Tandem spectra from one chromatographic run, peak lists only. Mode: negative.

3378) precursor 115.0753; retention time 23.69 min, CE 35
moz 68.9945 | intensity 11 / moz 71.0126 | intensity 100 / moz 71.0491 | intensity 11 / moz 115.0753 | intensity 45

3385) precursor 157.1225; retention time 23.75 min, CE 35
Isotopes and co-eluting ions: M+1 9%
moz 90.9701 | intensity 4 / moz 106.1404 | intensity 2 / moz 113.0600 | intensity 9 / moz 113.0960 | intensity 2 / moz 157.1226 | intensity 100

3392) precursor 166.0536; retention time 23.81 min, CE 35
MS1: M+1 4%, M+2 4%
moz 79.9561 | intensity 34 / moz 80.9640 | intensity 2 / moz 166.0535 | intensity 100

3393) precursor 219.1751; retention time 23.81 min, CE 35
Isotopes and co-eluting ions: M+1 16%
moz 219.0972 | intensity 1 / moz 219.1753 | intensity 100 / moz 219.2657 | intensity 1

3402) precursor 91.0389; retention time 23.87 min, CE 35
moz 59.0126 | intensity 13 / moz 59.8923 | intensity 5 / moz 72.9918 | intensity 9 / moz 74.9895 | intensity 100 / moz 75.9610 | intensity 12

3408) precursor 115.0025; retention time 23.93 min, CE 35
moz 59.0126 | intensity 4 / moz 68.9943 | intensity 8 / moz 71.0126 | intensity 100 / moz 71.0490 | intensity 7 / moz 97.0279 | intensity 3 / moz 115.0027 | intensity 10

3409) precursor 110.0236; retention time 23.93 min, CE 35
moz 52.3723 | intensity 79 / moz 52.7518 | intensity 89 / moz 58.2332 | intensity 94 / moz 63.0170 | intensity 81 / moz 66.6773 | intensity 94 / moz 67.5106 | intensity 100 / moz 74.3473 | intensity 100 / moz 89.2385 | intensity 94 / moz 102.7103 | intensity 84

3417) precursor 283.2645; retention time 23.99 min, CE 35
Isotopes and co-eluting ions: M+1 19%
moz 66.9213 | intensity 1 / moz 283.2643 | intensity 100

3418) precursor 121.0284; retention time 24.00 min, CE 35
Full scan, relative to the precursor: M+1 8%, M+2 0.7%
moz 61.0111 | intensity 2 / moz 62.0577 | intensity 3 / moz 93.0333 | intensity 26 / moz 94.9920 | intensity 20 / moz 114.9301 | intensity 3 / moz 121.0285 | intensity 100

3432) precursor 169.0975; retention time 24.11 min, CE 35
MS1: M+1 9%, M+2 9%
moz 71.0124 | intensity 4 / moz 81.9517 | intensity 3 / moz 125.0962 | intensity 8 / moz 154.8115 | intensity 3 / moz 169.0972 | intensity 100

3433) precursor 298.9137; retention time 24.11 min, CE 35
moz 78.9202 | intensity 3 / moz 214.9140 | intensity 20 / moz 227.9870 | intensity 4 / moz 232.9245 | intensity 13 / moz 280.9034 | intensity 100 / moz 280.9340 | intensity 5 / moz 298.9135 | intensity 20

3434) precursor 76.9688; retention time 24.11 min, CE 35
moz 59.9658 | intensity 1 / moz 59.9839 | intensity 1 / moz 76.9688 | intensity 100

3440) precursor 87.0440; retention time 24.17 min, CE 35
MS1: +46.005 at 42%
moz 53.9006 | intensity 4 / moz 55.9625 | intensity 4 / moz 72.9092 | intensity 5 / moz 87.0439 | intensity 100

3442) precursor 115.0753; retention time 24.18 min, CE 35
moz 53.9495 | intensity 3 / moz 68.8939 | intensity 3 / moz 68.9945 | intensity 7 / moz 71.0126 | intensity 100 / moz 71.0489 | intensity 14 / moz 115.0754 | intensity 47

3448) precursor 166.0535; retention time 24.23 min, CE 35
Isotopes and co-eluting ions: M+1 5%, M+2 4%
moz 79.9561 | intensity 33 / moz 80.9639 | intensity 3 / moz 166.0535 | intensity 100

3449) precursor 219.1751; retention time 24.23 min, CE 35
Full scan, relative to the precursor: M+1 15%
moz 219.0817 | intensity 1 / moz 219.1166 | intensity 1 / moz 219.1392 | intensity 1 / moz 219.1752 | intensity 100 / moz 219.2212 | intensity 1 / moz 219.2562 | intensity 1

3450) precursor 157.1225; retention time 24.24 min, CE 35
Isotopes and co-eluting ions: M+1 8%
moz 90.9699 | intensity 2 / moz 113.0596 | intensity 7 / moz 157.1225 | intensity 100

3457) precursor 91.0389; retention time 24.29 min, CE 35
moz 59.0126 | intensity 10 / moz 66.0736 | intensity 5 / moz 72.9915 | intensity 5 / moz 74.9895 | intensity 100 / moz 75.9608 | intensity 11 / moz 89.0233 | intensity 7 / moz 91.0381 | intensity 5

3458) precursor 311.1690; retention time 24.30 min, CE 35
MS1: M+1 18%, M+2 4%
moz 183.0110 | intensity 8 / moz 237.1249 | intensity 3 / moz 278.7908 | intensity 1 / moz 299.0082 | intensity 1 / moz 311.1690 | intensity 100

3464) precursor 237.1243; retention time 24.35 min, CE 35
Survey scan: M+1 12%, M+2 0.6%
moz 79.9558 | intensity 1 / moz 118.0036 | intensity 1 / moz 166.0535 | intensity 24 / moz 193.1339 | intensity 15 / moz 237.1242 | intensity 100

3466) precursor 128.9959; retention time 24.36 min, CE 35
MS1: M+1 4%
moz 58.9926 | intensity 78 / moz 68.9945 | intensity 68 / moz 85.0284 | intensity 9 / moz 128.9958 | intensity 100

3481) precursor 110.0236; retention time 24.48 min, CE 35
moz 50.5562 | intensity 76 / moz 55.9687 | intensity 96 / moz 56.7807 | intensity 91 / moz 72.9908 | intensity 95 / moz 86.8232 | intensity 100

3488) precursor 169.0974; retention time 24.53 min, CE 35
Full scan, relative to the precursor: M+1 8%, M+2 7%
moz 71.0126 | intensity 5 / moz 77.9291 | intensity 3 / moz 81.9517 | intensity 3 / moz 125.0962 | intensity 7 / moz 140.0700 | intensity 3 / moz 169.0974 | intensity 100

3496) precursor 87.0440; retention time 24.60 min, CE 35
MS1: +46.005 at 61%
moz 58.3446 | intensity 3 / moz 69.5476 | intensity 4 / moz 83.9255 | intensity 3 / moz 87.0440 | intensity 100

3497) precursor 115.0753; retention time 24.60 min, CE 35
moz 68.9945 | intensity 13 / moz 71.0126 | intensity 100 / moz 71.0489 | intensity 11 / moz 82.9581 | intensity 4 / moz 115.0754 | intensity 46

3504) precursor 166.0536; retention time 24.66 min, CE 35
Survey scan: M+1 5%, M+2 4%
moz 79.9561 | intensity 37 / moz 80.9639 | intensity 3 / moz 166.0535 | intensity 100

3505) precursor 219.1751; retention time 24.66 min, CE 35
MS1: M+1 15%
moz 219.0821 | intensity 1 / moz 219.1154 | intensity 1 / moz 219.1752 | intensity 100 / moz 219.2567 | intensity 1

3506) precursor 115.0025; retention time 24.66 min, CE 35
moz 68.9946 | intensity 9 / moz 71.0126 | intensity 100 / moz 71.0490 | intensity 7 / moz 115.0028 | intensity 8

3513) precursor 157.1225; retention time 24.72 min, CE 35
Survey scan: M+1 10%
moz 90.9698 | intensity 3 / moz 98.9868 | intensity 2 / moz 113.0597 | intensity 8 / moz 113.0959 | intensity 2 / moz 123.9041 | intensity 2 / moz 129.0546 | intensity 2 / moz 149.1199 | intensity 2 / moz 157.1226 | intensity 100

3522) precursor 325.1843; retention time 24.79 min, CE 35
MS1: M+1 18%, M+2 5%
moz 53.9322 | intensity 1 / moz 183.0119 | intensity 7 / moz 212.1084 | intensity 3 / moz 276.9314 | intensity 2 / moz 281.1967 | intensity 2 / moz 296.3501 | intensity 2 / moz 325.1845 | intensity 100

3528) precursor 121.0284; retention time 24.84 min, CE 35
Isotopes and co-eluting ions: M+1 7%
moz 55.0809 | intensity 2 / moz 93.0333 | intensity 24 / moz 94.9918 | intensity 10 / moz 121.0284 | intensity 100

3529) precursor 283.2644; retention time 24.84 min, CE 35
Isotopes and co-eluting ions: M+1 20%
moz 51.9194 | intensity 1 / moz 283.2645 | intensity 100

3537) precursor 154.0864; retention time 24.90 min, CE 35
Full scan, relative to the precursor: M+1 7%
moz 53.8407 | intensity 7 / moz 66.7075 | intensity 7 / moz 68.5887 | intensity 6 / moz 94.7578 | intensity 6 / moz 127.5328 | intensity 6 / moz 148.6252 | intensity 6 / moz 152.5633 | intensity 7 / moz 154.0864 | intensity 100

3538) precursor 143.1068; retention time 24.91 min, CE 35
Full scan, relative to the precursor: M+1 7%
moz 68.9744 | intensity 3 / moz 99.0442 | intensity 17 / moz 99.0807 | intensity 5 / moz 143.1067 | intensity 100

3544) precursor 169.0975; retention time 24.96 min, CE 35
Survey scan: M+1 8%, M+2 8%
moz 71.0127 | intensity 10 / moz 125.0962 | intensity 6 / moz 156.1061 | intensity 3 / moz 169.0975 | intensity 100

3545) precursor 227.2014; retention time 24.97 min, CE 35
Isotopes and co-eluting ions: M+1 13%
moz 54.0182 | intensity 2 / moz 125.9022 | intensity 2 / moz 141.9383 | intensity 2 / moz 227.2014 | intensity 100

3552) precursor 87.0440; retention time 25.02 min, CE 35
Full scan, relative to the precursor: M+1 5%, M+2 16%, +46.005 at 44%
moz 51.8645 | intensity 3 / moz 59.1442 | intensity 3 / moz 60.9427 | intensity 4 / moz 78.6233 | intensity 3 / moz 79.4867 | intensity 3 / moz 87.0440 | intensity 100

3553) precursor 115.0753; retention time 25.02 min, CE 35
moz 65.9102 | intensity 3 / moz 68.9945 | intensity 9 / moz 71.0127 | intensity 100 / moz 71.0489 | intensity 8 / moz 115.0753 | intensity 44

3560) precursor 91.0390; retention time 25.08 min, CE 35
moz 59.0126 | intensity 19 / moz 72.9920 | intensity 8 / moz 74.9895 | intensity 100 / moz 75.9611 | intensity 16

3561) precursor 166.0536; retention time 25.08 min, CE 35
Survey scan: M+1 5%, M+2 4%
moz 79.9561 | intensity 34 / moz 80.9639 | intensity 3 / moz 166.0535 | intensity 100

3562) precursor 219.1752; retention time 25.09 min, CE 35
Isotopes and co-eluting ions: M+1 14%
moz 219.0957 | intensity 1 / moz 219.1153 | intensity 1 / moz 219.1407 | intensity 1 / moz 219.1753 | intensity 100 / moz 219.2199 | intensity 1 / moz 219.2665 | intensity 1

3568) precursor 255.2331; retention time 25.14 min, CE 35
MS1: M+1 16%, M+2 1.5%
moz 255.1281 | intensity 1 / moz 255.2330 | intensity 100

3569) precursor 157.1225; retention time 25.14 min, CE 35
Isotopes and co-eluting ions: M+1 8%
moz 90.9704 | intensity 4 / moz 113.0597 | intensity 11 / moz 157.1226 | intensity 100

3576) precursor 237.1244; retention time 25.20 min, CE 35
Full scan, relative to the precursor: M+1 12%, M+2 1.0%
moz 94.1268 | intensity 1 / moz 166.0535 | intensity 23 / moz 193.1337 | intensity 12 / moz 237.1243 | intensity 100

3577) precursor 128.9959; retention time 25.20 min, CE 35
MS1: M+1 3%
moz 58.9926 | intensity 86 / moz 68.9945 | intensity 75 / moz 85.0281 | intensity 8 / moz 128.9958 | intensity 100

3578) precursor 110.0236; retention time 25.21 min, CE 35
moz 53.3328 | intensity 99 / moz 63.3088 | intensity 100

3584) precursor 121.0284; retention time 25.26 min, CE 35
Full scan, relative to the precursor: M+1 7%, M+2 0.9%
moz 93.0334 | intensity 29 / moz 94.9916 | intensity 10 / moz 98.9827 | intensity 3 / moz 121.0284 | intensity 100

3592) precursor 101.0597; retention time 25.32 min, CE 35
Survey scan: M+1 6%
moz 57.0334 | intensity 98 / moz 59.0126 | intensity 100 / moz 59.0238 | intensity 31 / moz 59.0489 | intensity 17

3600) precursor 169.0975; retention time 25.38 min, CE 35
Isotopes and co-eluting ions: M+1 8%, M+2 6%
moz 63.0905 | intensity 2 / moz 65.9970 | intensity 2 / moz 71.0126 | intensity 5 / moz 79.9573 | intensity 2 / moz 82.0284 | intensity 4 / moz 98.1329 | intensity 2 / moz 125.0595 | intensity 2 / moz 125.0960 | intensity 8 / moz 169.0974 | intensity 100

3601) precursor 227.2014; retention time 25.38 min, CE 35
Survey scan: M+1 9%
moz 78.0406 | intensity 3 / moz 86.0081 | intensity 3 / moz 127.8267 | intensity 2 / moz 129.0705 | intensity 2 / moz 165.0911 | intensity 2 / moz 168.0192 | intensity 2 / moz 190.1313 | intensity 2 / moz 227.2014 | intensity 100

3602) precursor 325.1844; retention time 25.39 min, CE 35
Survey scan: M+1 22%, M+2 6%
moz 52.0311 | intensity 1 / moz 93.0805 | intensity 2 / moz 134.9195 | intensity 1 / moz 141.1702 | intensity 2 / moz 170.0849 | intensity 2 / moz 183.0119 | intensity 7 / moz 212.1090 | intensity 3 / moz 237.7264 | intensity 2 / moz 237.7714 | intensity 2 / moz 325.1848 | intensity 100

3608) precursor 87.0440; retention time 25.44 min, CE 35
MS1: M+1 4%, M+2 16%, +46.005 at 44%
moz 51.7149 | intensity 3 / moz 58.0247 | intensity 3 / moz 68.4411 | intensity 3 / moz 82.6693 | intensity 3 / moz 87.0440 | intensity 100

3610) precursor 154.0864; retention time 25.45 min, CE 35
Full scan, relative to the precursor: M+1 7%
moz 71.1006 | intensity 5 / moz 72.9412 | intensity 5 / moz 127.0249 | intensity 7 / moz 154.0865 | intensity 100

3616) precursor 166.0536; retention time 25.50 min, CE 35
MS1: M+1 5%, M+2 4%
moz 79.9561 | intensity 35 / moz 80.9640 | intensity 3 / moz 166.0535 | intensity 100

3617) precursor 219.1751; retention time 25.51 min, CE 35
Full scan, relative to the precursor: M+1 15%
moz 219.0772 | intensity 1 / moz 219.0999 | intensity 1 / moz 219.1166 | intensity 1 / moz 219.1402 | intensity 1 / moz 219.1752 | intensity 100 / moz 219.2201 | intensity 1 / moz 219.2591 | intensity 1

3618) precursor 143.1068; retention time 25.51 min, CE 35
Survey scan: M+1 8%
moz 78.9989 | intensity 11 / moz 99.0443 | intensity 20 / moz 143.1067 | intensity 100

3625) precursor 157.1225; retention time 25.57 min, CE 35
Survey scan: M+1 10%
moz 90.9700 | intensity 4 / moz 113.0596 | intensity 8 / moz 113.0970 | intensity 2 / moz 157.1226 | intensity 100

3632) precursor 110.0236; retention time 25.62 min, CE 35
moz 59.2737 | intensity 100

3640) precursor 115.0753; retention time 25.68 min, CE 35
moz 59.0125 | intensity 4 / moz 68.9945 | intensity 12 / moz 71.0126 | intensity 100 / moz 71.0490 | intensity 9 / moz 86.9584 | intensity 4 / moz 115.0755 | intensity 50

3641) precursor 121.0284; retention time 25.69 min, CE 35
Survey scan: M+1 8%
moz 53.0595 | intensity 2 / moz 93.0335 | intensity 29 / moz 94.9917 | intensity 10 / moz 121.0284 | intensity 100

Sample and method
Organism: Mus musculus
MS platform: Thermo Q Exactive Orbitrap
This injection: time: embryonic day 10; material: fetal heart; health: diabetic pregnancy (hyperglycemic); genotype: Akita diabetic dam; treatment: 13C-glucose infusion of dam for 3 hours
Project: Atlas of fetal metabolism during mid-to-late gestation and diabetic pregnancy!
